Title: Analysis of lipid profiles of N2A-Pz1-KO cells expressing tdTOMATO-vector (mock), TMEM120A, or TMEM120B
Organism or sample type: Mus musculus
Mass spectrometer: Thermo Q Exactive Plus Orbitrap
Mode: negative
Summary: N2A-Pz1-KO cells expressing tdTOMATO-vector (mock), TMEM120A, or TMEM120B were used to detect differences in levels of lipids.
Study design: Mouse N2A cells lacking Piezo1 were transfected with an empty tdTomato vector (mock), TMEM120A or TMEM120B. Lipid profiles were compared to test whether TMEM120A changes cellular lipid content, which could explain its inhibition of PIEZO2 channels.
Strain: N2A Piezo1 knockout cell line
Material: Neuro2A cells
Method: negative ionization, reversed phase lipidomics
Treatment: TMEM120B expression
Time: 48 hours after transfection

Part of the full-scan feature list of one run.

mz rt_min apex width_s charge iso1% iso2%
721.4825 12.87 9.0e4 10 - - -
267.1601 12.87 5.1e4 17 - - -
201.1132 12.87 4.8e4 11 - - -
750.5294 12.88 3.3e5 10 1 49 14
351.3266 12.88 2.7e5 16 1 27 -
822.5341 12.88 7.2e4 9 - - -
970.5311 12.88 5.9e4 12 - - -
277.1445 12.88 5.4e4 32 - - -
369.3372 12.88 5.2e4 10 - - -
799.5336 12.88 4.8e4 5 - - -
228.2048 12.88 4.5e4 3 - - -
1050.5609 12.89 1.5e5 11 - - -
461.3422 12.89 7.0e4 15 - - -
255.1602 12.89 6.9e4 4 - - -
439.4154 12.89 5.7e4 15 - - -
945.5123 12.89 5.5e4 4 - - -
930.5620 12.89 5.1e4 9 - - -
213.0153 12.89 5.0e4 6 - - -
202.9396 12.89 4.2e4 7 - - -
570.4569 12.89 4.2e4 3 - - -
660.4603 12.90 1.3e5 11 - - -
835.3073 12.90 1.1e5 9 - - -
1029.5712 12.90 7.1e4 12 - - -
795.5403 12.90 6.7e4 11 - - -
650.4400 12.90 6.0e4 7 - - -
944.5162 12.90 5.7e4 7 - - -
264.1603 12.90 4.1e4 3 - - -
749.5375 12.90 1.6e5 9 - - -
850.5594 12.90 1.5e5 21 - - -
938.5165 12.90 1.1e5 10 - - -
459.3667 12.90 7.7e4 12 - - -
814.5526 12.90 5.9e4 5 - - -
445.3685 12.90 5.8e4 10 - - -
857.5180 12.91 2.9e5 11 - - -
418.3233 12.91 1.2e5 8 - - -
326.1875 12.91 1.0e5 53 - - -
403.2639 12.91 5.8e4 3 - - -
467.0057 12.91 5.8e4 4 - - -
415.3598 12.91 5.4e4 13 - - -
271.2278 12.91 4.6e4 8 - - -
